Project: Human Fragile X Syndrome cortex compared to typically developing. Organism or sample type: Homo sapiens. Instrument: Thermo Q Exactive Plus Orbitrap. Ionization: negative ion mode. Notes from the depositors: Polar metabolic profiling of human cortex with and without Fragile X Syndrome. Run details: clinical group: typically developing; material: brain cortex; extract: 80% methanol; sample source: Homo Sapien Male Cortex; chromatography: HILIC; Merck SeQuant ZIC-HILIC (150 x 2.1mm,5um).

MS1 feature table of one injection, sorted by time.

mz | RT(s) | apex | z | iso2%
261.038 | 555 | 1.5e5 | - | -
174.033 | 555 | 9.1e4 | - | -
146.027 | 555 | 7.7e4 | - | -
377.002 | 555 | 5.5e4 | 1 | -
628.057 | 555 | 4.8e4 | 1 | -
166.014 | 555 | 4.0e4 | - | -
132.039 | 555 | 3.6e4 | - | -
328.981 | 556 | 7.8e4 | - | -
194.004 | 556 | 5.0e4 | - | -
299.025 | 556 | 4.2e4 | - | -
122.024 | 556 | 4.1e4 | - | -
613.141 | 558 | 1.4e5 | - | -
296.038 | 558 | 7.0e4 | - | -
78.965 | 558 | 5.0e4 | - | -
295.020 | 558 | 4.1e4 | - | -
199.097 | 558 | 3.4e4 | - | -
192.013 | 558 | 3.2e4 | - | -
203.067 | 559 | 3.0e5 | 1 | -
74.992 | 559 | 1.6e5 | - | -
363.984 | 559 | 7.4e4 | - | -
141.091 | 559 | 5.3e4 | - | -
246.968 | 559 | 4.7e4 | - | -
273.157 | 559 | 4.2e4 | - | -
280.104 | 559 | 3.2e4 | - | -
251.004 | 559 | 1.0e5 | - | -
90.026 | 561 | 2.8e5 | - | -
96.976 | 561 | 1.0e5 | - | -
89.026 | 561 | 6.0e4 | - | -
229.998 | 561 | 5.1e4 | - | -
441.961 | 561 | 3.2e4 | - | -
174.954 | 561 | 3.2e4 | - | -
280.020 | 561 | 3.0e4 | - | -
85.028 | 562 | 1.5e5 | - | -
259.042 | 562 | 5.7e4 | - | -
127.075 | 562 | 4.0e4 | - | -
238.128 | 562 | 3.9e4 | - | -
173.957 | 562 | 3.8e4 | - | -
140.965 | 562 | 3.4e4 | - | -
87.007 | 563 | 3.7e5 | - | -
73.028 | 563 | 3.4e5 | - | -
229.083 | 563 | 2.8e5 | 1 | -
154.946 | 563 | 2.0e5 | - | -
99.007 | 563 | 1.6e5 | - | -
232.924 | 563 | 6.0e4 | - | -
108.019 | 563 | 5.7e4 | - | -
303.131 | 563 | 5.2e4 | 1 | -
258.921 | 563 | 3.6e4 | - | -
317.110 | 563 | 3.4e4 | - | -
131.070 | 563 | 3.1e4 | - | -
201.113 | 563 | 3.1e4 | - | -
243.027 | 564 | 3.1e4 | - | -
242.078 | 565 | 1.2e5 | - | -
289.116 | 565 | 8.5e4 | - | -
83.024 | 565 | 5.3e4 | - | -
172.024 | 565 | 5.2e4 | - | -
324.946 | 565 | 3.7e4 | - | -
161.993 | 565 | 3.5e4 | - | -
171.040 | 566 | 1.7e5 | - | -
260.999 | 566 | 1.3e5 | 1 | 8
145.013 | 566 | 1.2e5 | - | -
175.115 | 566 | 5.6e4 | - | -
303.013 | 566 | 5.1e4 | - | -
83.012 | 566 | 5.1e4 | - | -
123.901 | 566 | 3.9e4 | - | -
281.031 | 566 | 3.6e4 | - | -
347.121 | 566 | 3.0e4 | - | -
390.982 | 567 | 3.3e4 | 1 | -
295.967 | 567 | 3.1e4 | - | -
120.011 | 568 | 3.3e5 | - | -
101.023 | 568 | 2.3e5 | - | -
290.100 | 568 | 7.3e4 | - | -
217.989 | 568 | 6.7e4 | - | -
278.034 | 568 | 6.2e4 | 1 | -
130.022 | 568 | 5.9e4 | - | -
268.050 | 568 | 5.5e4 | - | -
113.034 | 568 | 4.2e4 | - | -
160.024 | 568 | 3.2e4 | - | -
221.012 | 568 | 3.2e4 | - | -
259.141 | 568 | 3.1e4 | - | -
155.107 | 568 | 3.0e4 | - | -
121.028 | 569 | 2.9e5 | - | -
111.008 | 569 | 1.4e5 | - | -
165.040 | 569 | 1.3e5 | - | -
151.984 | 569 | 9.4e4 | - | -
145.050 | 569 | 7.4e4 | - | -
275.125 | 569 | 6.5e4 | 1 | -
497.102 | 569 | 5.4e4 | 1 | -
163.061 | 569 | 5.2e4 | - | -
346.126 | 569 | 5.1e4 | - | -
91.029 | 569 | 4.9e4 | - | -
360.142 | 569 | 4.6e4 | - | -
358.976 | 569 | 4.1e4 | - | -
123.055 | 569 | 3.1e4 | - | -
199.133 | 569 | 3.0e4 | - | -
253.050 | 570 | 1.5e5 | - | -
280.973 | 570 | 3.0e4 | - | -
115.075 | 571 | 2.4e5 | - | -
219.062 | 571 | 2.4e5 | - | -
133.013 | 571 | 2.3e5 | - | -
259.971 | 571 | 1.3e5 | - | -
347.040 | 571 | 1.2e5 | - | -
252.924 | 571 | 1.0e5 | - | -
312.891 | 571 | 7.5e4 | 1 | -
189.051 | 571 | 6.0e4 | - | -
232.130 | 571 | 4.9e4 | - | -
74.006 | 571 | 3.5e4 | - | -
202.942 | 571 | 3.4e4 | - | -
378.950 | 571 | 3.2e4 | - | -
325.078 | 571 | 4.2e4 | - | -
287.995 | 571 | 3.2e4 | - | -
361.018 | 571 | 3.1e4 | - | -
234.914 | 572 | 1.6e5 | - | -
336.993 | 572 | 1.0e5 | - | -
297.956 | 572 | 5.9e4 | - | -
219.978 | 572 | 5.6e4 | - | -
199.001 | 572 | 5.0e4 | - | -
231.027 | 572 | 5.0e4 | - | -
421.040 | 572 | 3.0e4 | - | -
396.115 | 572 | 3.0e4 | - | -
357.948 | 572 | 7.2e4 | - | -
330.953 | 572 | 7.2e4 | - | -
314.880 | 574 | 1.6e5 | - | -
201.051 | 574 | 1.5e5 | - | -
455.912 | 574 | 6.1e4 | 1 | -
202.119 | 574 | 4.8e4 | - | -
78.954 | 574 | 3.8e4 | - | -
326.989 | 574 | 7.0e4 | - | -
377.922 | 574 | 5.3e4 | - | -
237.989 | 575 | 2.4e5 | - | -
110.975 | 575 | 4.2e4 | - | -
479.870 | 575 | 3.7e4 | - | -
317.039 | 575 | 3.3e4 | - | -
96.983 | 575 | 3.1e4 | - | -
480.113 | 575 | 3.6e4 | - | -
209.030 | 577 | 2.0e5 | - | -
167.996 | 577 | 1.0e5 | - | -
228.062 | 577 | 7.7e4 | - | -
382.136 | 577 | 4.2e4 | - | -
457.889 | 577 | 9.3e4 | - | -
96.959 | 578 | 1.5e5 | - | -
259.014 | 578 | 4.1e4 | - | -
296.983 | 578 | 4.1e4 | - | -
133.991 | 578 | 3.9e4 | - | -
288.997 | 579 | 6.2e4 | - | -
216.916 | 579 | 5.5e4 | - | -
555.865 | 579 | 4.3e4 | - | -
230.126 | 579 | 3.0e4 | - | -
307.007 | 581 | 6.5e4 | - | -
133.007 | 581 | 4.1e4 | - | -
136.948 | 582 | 1.5e5 | - | -
442.053 | 582 | 6.8e4 | - | -
199.133 | 582 | 3.4e4 | - | -
386.109 | 582 | 3.0e4 | - | -
390.901 | 583 | 1.3e5 | - | -
436.828 | 584 | 1.8e5 | - | -
412.883 | 584 | 1.6e5 | - | -
80.962 | 584 | 1.4e5 | - | -
118.950 | 584 | 9.0e4 | - | -
135.944 | 584 | 8.8e4 | - | -
474.813 | 584 | 6.2e4 | - | -
148.043 | 584 | 4.5e4 | - | -
478.922 | 584 | 4.2e4 | - | -
186.114 | 584 | 3.5e4 | - | -
157.050 | 584 | 3.3e4 | - | -
137.939 | 584 | 3.1e4 | - | -
510.845 | 584 | 3.1e4 | - | -
380.945 | 584 | 4.1e4 | - | -
412.870 | 585 | 2.3e5 | 1 | 14
107.035 | 585 | 1.5e5 | - | -
207.044 | 585 | 1.0e5 | - | -
167.001 | 585 | 9.2e4 | - | -
133.008 | 585 | 9.1e4 | - | -
288.132 | 585 | 6.6e4 | 1 | -
652.756 | 585 | 5.0e4 | - | -
298.859 | 585 | 3.9e4 | - | -
270.121 | 585 | 3.3e4 | - | -
601.139 | 585 | 3.1e4 | - | -
316.869 | 585 | 1.4e5 | - | -
554.779 | 585 | 5.2e4 | - | -
398.886 | 585 | 4.2e4 | - | -
143.107 | 587 | 2.8e5 | - | -
98.973 | 587 | 2.3e5 | - | -
71.012 | 587 | 1.5e5 | - | -
178.939 | 587 | 1.3e5 | - | -
260.125 | 587 | 7.6e4 | - | -
103.002 | 587 | 6.8e4 | - | -
78.965 | 587 | 6.2e4 | - | -
330.880 | 587 | 5.6e4 | - | -
552.959 | 587 | 4.8e4 | - | -
242.115 | 587 | 4.6e4 | - | -
78.980 | 587 | 4.1e4 | - | -
235.075 | 587 | 3.7e4 | - | -
213.143 | 587 | 3.5e4 | - | -
610.800 | 587 | 7.7e4 | - | -
194.996 | 588 | 2.5e5 | - | -
534.805 | 588 | 9.8e4 | - | -
135.044 | 588 | 4.1e4 | - | -
97.973 | 588 | 3.9e4 | - | -
122.032 | 588 | 3.4e4 | - | -
532.827 | 588 | 3.3e4 | - | -
133.063 | 588 | 3.2e4 | - | -
115.075 | 590 | 2.5e5 | - | -
96.972 | 590 | 1.6e5 | - | -
96.937 | 590 | 5.4e4 | - | -
254.937 | 590 | 4.9e4 | - | -
152.926 | 590 | 4.7e4 | - | -
243.042 | 590 | 4.1e4 | - | -
276.980 | 590 | 3.9e4 | - | -
173.117 | 590 | 3.6e4 | - | -
232.990 | 590 | 3.4e4 | - | -
133.029 | 590 | 3.1e4 | - | -
163.061 | 590 | 3.0e4 | - | -
261.028 | 591 | 1.8e5 | - | -
223.056 | 591 | 1.4e5 | 1 | -
231.098 | 591 | 1.2e5 | - | -
133.020 | 591 | 5.8e4 | - | -
124.039 | 591 | 4.2e4 | - | -
132.997 | 591 | 3.4e4 | - | -
272.948 | 591 | 3.1e4 | - | -
72.992 | 592 | 8.1e4 | - | -
434.865 | 592 | 5.3e4 | - | -
302.147 | 592 | 5.3e4 | - | -
89.027 | 592 | 5.2e4 | - | -
210.007 | 592 | 5.1e4 | - | -
351.038 | 592 | 4.1e4 | - | -
238.977 | 593 | 3.1e5 | - | -
357.000 | 594 | 2.7e5 | - | -
135.017 | 594 | 2.3e5 | - | -
168.990 | 594 | 1.9e5 | - | -
275.022 | 594 | 1.8e5 | 1 | -
409.146 | 594 | 1.1e5 | 1 | -
423.162 | 594 | 1.0e5 | - | -
237.980 | 594 | 5.9e4 | - | -
437.177 | 594 | 5.7e4 | - | -
196.894 | 594 | 4.8e4 | - | -
552.803 | 594 | 4.0e4 | - | -
431.037 | 594 | 3.6e4 | - | -
109.040 | 595 | 2.3e5 | - | -
198.917 | 595 | 1.7e5 | - | -
145.050 | 595 | 1.7e5 | - | -
131.034 | 595 | 9.7e4 | - | -
108.019 | 595 | 7.8e4 | - | -
171.066 | 595 | 6.4e4 | - | -
386.970 | 595 | 3.5e4 | - | -
274.025 | 596 | 4.5e4 | - | -
517.946 | 596 | 3.4e4 | - | -
387.010 | 597 | 2.8e5 | 1 | -
114.055 | 597 | 2.5e5 | - | -
319.037 | 597 | 2.1e5 | - | -
123.044 | 597 | 2.0e5 | - | -
505.989 | 597 | 1.9e5 | 1 | -
265.148 | 597 | 1.5e5 | - | -
133.008 | 597 | 1.4e5 | - | -
402.995 | 597 | 7.0e4 | - | -
266.968 | 597 | 6.2e4 | - | -
132.998 | 597 | 4.8e4 | - | -
133.028 | 597 | 4.4e4 | - | -
454.839 | 597 | 4.0e4 | - | -
395.130 | 597 | 4.0e4 | - | -
308.992 | 597 | 3.9e4 | - | -
118.050 | 597 | 3.1e4 | - | -
394.846 | 597 | 9.1e4 | 1 | -
416.966 | 597 | 3.6e4 | - | -
661.074 | 597 | 2.9e4 | - | -
71.012 | 598 | 2.1e5 | - | -
74.992 | 598 | 9.2e4 | - | -
256.910 | 598 | 7.9e4 | - | -
199.001 | 598 | 7.3e4 | - | -
356.862 | 598 | 6.6e4 | - | -
434.852 | 598 | 5.4e4 | - | -
315.880 | 598 | 4.8e4 | - | -
139.006 | 598 | 3.7e4 | - | -
189.003 | 598 | 3.7e4 | - | -
296.870 | 598 | 1.7e5 | - | -
398.956 | 598 | 9.9e4 | - | -
238.899 | 598 | 7.0e4 | - | -
494.001 | 598 | 4.1e4 | - | -
316.877 | 598 | 3.0e4 | - | -
316.954 | 600 | 2.2e5 | 1 | -
339.200 | 600 | 1.9e5 | 1 | -
170.996 | 600 | 1.7e5 | - | -
255.913 | 600 | 1.1e5 | - | -
383.026 | 600 | 1.0e5 | - | -
237.902 | 600 | 9.7e4 | - | -
286.053 | 600 | 6.4e4 | - | -
89.026 | 600 | 5.8e4 | - | -
315.958 | 600 | 5.5e4 | - | -
256.917 | 600 | 5.3e4 | - | -
163.024 | 600 | 5.1e4 | - | -
308.058 | 600 | 5.1e4 | - | -
97.028 | 600 | 4.8e4 | - | -
204.938 | 600 | 4.6e4 | - | -
78.965 | 600 | 4.4e4 | - | -
232.902 | 600 | 4.0e4 | - | -
263.475 | 600 | 3.3e4 | - | -
138.952 | 600 | 3.1e4 | - | -
394.932 | 600 | 3.0e4 | - | -
96.999 | 600 | 3.0e4 | - | -
297.153 | 600 | 1.7e5 | 1 | -
287.029 | 600 | 4.0e4 | - | -
193.035 | 601 | 1.9e5 | - | -
369.977 | 601 | 1.1e5 | - | -
105.018 | 601 | 1.0e5 | - | -
397.079 | 601 | 9.4e4 | - | -
336.887 | 601 | 8.5e4 | - | -
96.972 | 601 | 7.9e4 | - | -
535.038 | 601 | 7.2e4 | - | -
156.935 | 601 | 7.1e4 | - | -
374.847 | 601 | 5.8e4 | - | -
446.977 | 601 | 5.6e4 | - | -
179.047 | 601 | 5.4e4 | - | -
225.985 | 601 | 4.4e4 | - | -
238.907 | 601 | 4.0e4 | - | -
429.943 | 601 | 3.9e4 | - | -
415.076 | 601 | 3.7e4 | - | -
297.019 | 601 | 3.2e4 | - | -
405.008 | 601 | 3.0e4 | - | -
314.966 | 601 | 9.8e4 | - | -
379.069 | 601 | 7.3e4 | - | -
399.041 | 601 | 5.4e4 | - | -
527.958 | 601 | 4.9e4 | - | -
593.124 | 601 | 4.7e4 | - | -
329.022 | 601 | 3.9e4 | - | -
381.085 | 601 | 3.0e4 | - | -
147.029 | 603 | 2.5e5 | - | -
274.141 | 603 | 1.9e5 | 1 | -
202.942 | 603 | 1.0e5 | - | -
298.046 | 603 | 9.5e4 | - | -
162.048 | 603 | 8.5e4 | - | -
367.010 | 603 | 7.7e4 | - | -
312.172 | 603 | 7.5e4 | - | -
378.956 | 603 | 6.5e4 | - | -
226.996 | 603 | 6.2e4 | - | -
500.093 | 603 | 5.1e4 | - | -
171.006 | 603 | 4.4e4 | - | -
164.115 | 603 | 4.3e4 | - | -
396.979 | 603 | 3.9e4 | - | -
186.114 | 603 | 3.7e4 | - | -
284.023 | 603 | 1.1e5 | - | -
235.913 | 603 | 9.0e4 | 1 | -
382.104 | 603 | 5.3e4 | - | -
300.979 | 604 | 2.9e5 | 1 | 6
201.037 | 604 | 2.3e5 | - | -
96.008 | 604 | 1.5e5 | - | -
362.996 | 604 | 1.1e5 | - | -
74.992 | 604 | 1.0e5 | - | -
176.943 | 604 | 1.0e5 | - | -
318.989 | 604 | 8.5e4 | - | -
205.052 | 604 | 6.8e4 | - | -
261.008 | 604 | 6.3e4 | - | -
225.061 | 604 | 5.9e4 | - | -
299.003 | 604 | 4.9e4 | - | -
176.950 | 604 | 4.1e4 | - | -
418.005 | 604 | 3.5e4 | - | -
159.077 | 604 | 3.5e4 | - | -
236.910 | 604 | 4.8e4 | - | -
254.920 | 604 | 4.1e4 | - | -
373.035 | 604 | 3.9e4 | - | -
313.891 | 604 | 3.1e4 | - | -
312.891 | 605 | 2.0e5 | - | -
175.946 | 605 | 1.6e5 | - | -
141.018 | 605 | 1.1e5 | - | -
394.067 | 605 | 9.9e4 | - | -
239.016 | 605 | 9.4e4 | - | -
80.964 | 605 | 8.8e4 | - | -
194.022 | 605 | 7.9e4 | - | -
159.029 | 605 | 7.7e4 | - | -
330.902 | 605 | 5.6e4 | - | -
177.040 | 605 | 5.6e4 | - | -
357.071 | 605 | 5.5e4 | - | -
473.082 | 605 | 4.0e4 | - | -
380.133 | 605 | 3.5e4 | - | -
286.022 | 605 | 3.1e4 | - | -
221.033 | 605 | 3.1e4 | - | -
299.015 | 606 | 2.7e5 | 1 | -
246.073 | 606 | 1.4e5 | - | -
294.881 | 606 | 7.8e4 | - | -
555.155 | 606 | 5.4e4 | - | -
319.044 | 607 | 3.3e5 | 1 | -
219.036 | 607 | 1.7e5 | - | -
383.100 | 607 | 1.3e5 | 1 | -
445.083 | 607 | 8.1e4 | 1 | -
113.023 | 607 | 7.8e4 | - | -
362.008 | 607 | 6.3e4 | - | -
294.029 | 607 | 5.9e4 | - | -
349.977 | 607 | 5.6e4 | - | -
129.038 | 607 | 5.4e4 | - | -
253.924 | 607 | 5.4e4 | - | -
547.170 | 607 | 5.3e4 | 1 | -
426.065 | 607 | 4.8e4 | - | -
355.010 | 607 | 4.2e4 | - | -
292.097 | 607 | 3.8e4 | - | -
143.034 | 607 | 3.8e4 | - | -
93.016 | 607 | 3.6e4 | - | -
361.125 | 607 | 3.2e4 | - | -
236.988 | 607 | 1.9e5 | - | -
235.013 | 607 | 5.3e4 | - | -
96.008 | 608 | 2.6e5 | - | -
125.023 | 608 | 1.9e5 | - | -
99.007 | 608 | 1.5e5 | - | -
